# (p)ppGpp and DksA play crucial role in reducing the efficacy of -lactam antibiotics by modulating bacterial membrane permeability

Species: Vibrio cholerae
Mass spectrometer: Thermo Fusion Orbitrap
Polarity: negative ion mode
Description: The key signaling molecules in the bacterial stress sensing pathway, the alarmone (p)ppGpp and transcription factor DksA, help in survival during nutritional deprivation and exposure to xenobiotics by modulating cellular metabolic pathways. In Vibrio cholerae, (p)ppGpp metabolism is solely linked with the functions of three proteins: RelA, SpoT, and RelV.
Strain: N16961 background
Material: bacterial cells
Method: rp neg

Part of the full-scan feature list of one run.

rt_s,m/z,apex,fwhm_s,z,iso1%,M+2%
3,104.9279,2.8e4,8,-,-,-
3,408.8232,2.6e4,17,-,-,-
3,155.8969,2.2e4,13,-,-,-
5,203.9367,3.0e4,29,-,-,-
7,406.8277,4.0e3,11,-,-,-
8,191.8550,2.3e4,27,-,-,-
8,124.0402,4.5e3,27,-,-,-
8,289.8904,3.4e3,21,-,-,-
10,346.8902,1.0e4,24,-,-,-
10,259.9162,4.2e3,19,-,-,-
10,488.8078,4.1e3,9,-,-,-
12,178.9490,4.2e3,11,-,-,-
12,425.8135,3.7e3,7,-,-,-
12,115.0147,3.6e3,14,-,-,-
14,90.7730,5.3e3,25,-,-,-
14,530.7922,5.2e3,11,-,-,-
14,91.2348,4.8e3,14,-,-,-
14,163.0399,4.7e3,25,-,-,-
14,327.9070,4.3e3,12,-,-,-
14,424.8676,3.4e3,14,-,-,-
16,91.0141,1.6e4,19,-,-,-
16,134.9878,6.0e3,23,-,-,-
16,303.8962,5.8e3,27,-,-,-
16,159.9468,5.0e3,18,-,-,-
16,557.8114,4.6e3,14,-,-,-
16,100.0038,4.6e3,25,-,-,-
16,142.9750,3.3e3,19,-,-,-
16,485.8424,2.9e3,12,-,-,-
16,308.8563,2.8e3,11,-,-,-
17,384.8623,6.2e3,14,-,-,-
17,439.8366,2.9e3,12,-,-,-
19,161.8850,7.1e3,14,-,-,-
19,207.9761,4.9e3,27,-,-,-
19,410.8648,4.0e3,14,-,-,-
19,337.9165,3.0e3,12,-,-,-
21,228.9603,2.3e4,28,-,-,-
21,164.8360,1.3e4,25,-,-,-
21,196.9437,5.0e3,14,-,-,-
21,149.9367,4.8e3,23,-,-,-
21,542.8217,4.0e3,16,-,-,-
21,259.0226,3.8e3,12,-,-,-
23,342.8549,6.4e3,12,-,-,-
23,160.8926,4.0e3,14,-,-,-
23,491.8242,3.3e3,21,-,-,-
23,455.7867,3.2e3,14,-,-,-
24,260.9165,2.8e4,25,-,-,-
24,90.9931,1.6e4,18,-,-,-
24,195.9679,8.4e3,25,-,-,-
24,138.8600,7.7e3,18,-,-,-
24,232.7639,6.4e3,11,-,-,-
24,340.8597,6.4e3,19,-,-,-
24,147.9628,4.8e3,23,-,-,-
24,230.7663,4.3e3,12,-,-,-
24,328.8310,4.2e3,14,-,-,-
24,392.8340,3.3e3,7,-,-,-
26,136.8630,3.5e4,19,-,-,-
26,148.9187,3.5e4,27,-,-,-
26,226.9093,3.0e4,16,-,-,-
26,245.8949,2.4e4,16,-,-,-
26,228.9047,1.3e4,16,-,-,-
26,136.8617,1.1e4,21,-,-,-
26,257.8567,9.8e3,14,-,-,-
26,90.9955,8.8e3,14,-,-,-
26,443.8312,7.9e3,19,-,-,-
26,223.9629,7.7e3,23,-,-,-
26,152.9253,6.5e3,16,-,-,-
26,289.8856,6.1e3,7,-,-,-
26,104.9288,5.6e3,28,-,-,-
26,326.8467,5.5e3,7,-,-,-
26,304.8695,4.5e3,18,-,-,-
26,295.9054,4.5e3,11,-,-,-
26,438.5842,3.4e3,19,-,-,-
26,172.9578,3.2e3,12,-,-,-
28,209.9191,2.4e4,21,-,-,-
28,348.8593,2.3e4,14,1,17,-
28,309.8565,2.1e4,12,-,-,-
28,163.9413,2.0e4,12,-,-,-
28,205.9359,1.7e4,12,-,-,-
28,335.8912,1.6e4,12,-,-,-
28,257.8193,1.5e4,9,-,-,-
28,102.9334,1.4e4,23,-,-,-
28,255.8222,1.3e4,11,-,-,-
28,216.8803,1.1e4,11,-,-,-
28,256.8934,1.0e4,9,-,-,-
28,182.9000,9.7e3,19,-,-,-
28,307.8907,9.4e3,18,-,-,-
28,197.8079,9.3e3,9,-,-,-
28,356.8307,7.1e3,9,-,-,-
28,165.9290,6.8e3,19,-,-,-
28,121.9438,5.9e3,23,-,-,-
28,302.8990,5.6e3,11,-,-,-
28,241.8826,5.4e3,12,-,-,-
28,259.8163,5.1e3,7,-,-,-
28,184.8953,4.5e3,19,-,-,-
28,190.8883,4.5e3,21,-,-,-
28,218.8538,4.2e3,11,-,-,-
28,232.8587,4.1e3,12,-,-,-
28,246.8644,3.6e3,11,-,-,-
28,250.8877,3.3e3,18,-,-,-
28,182.9546,3.2e3,16,-,-,-
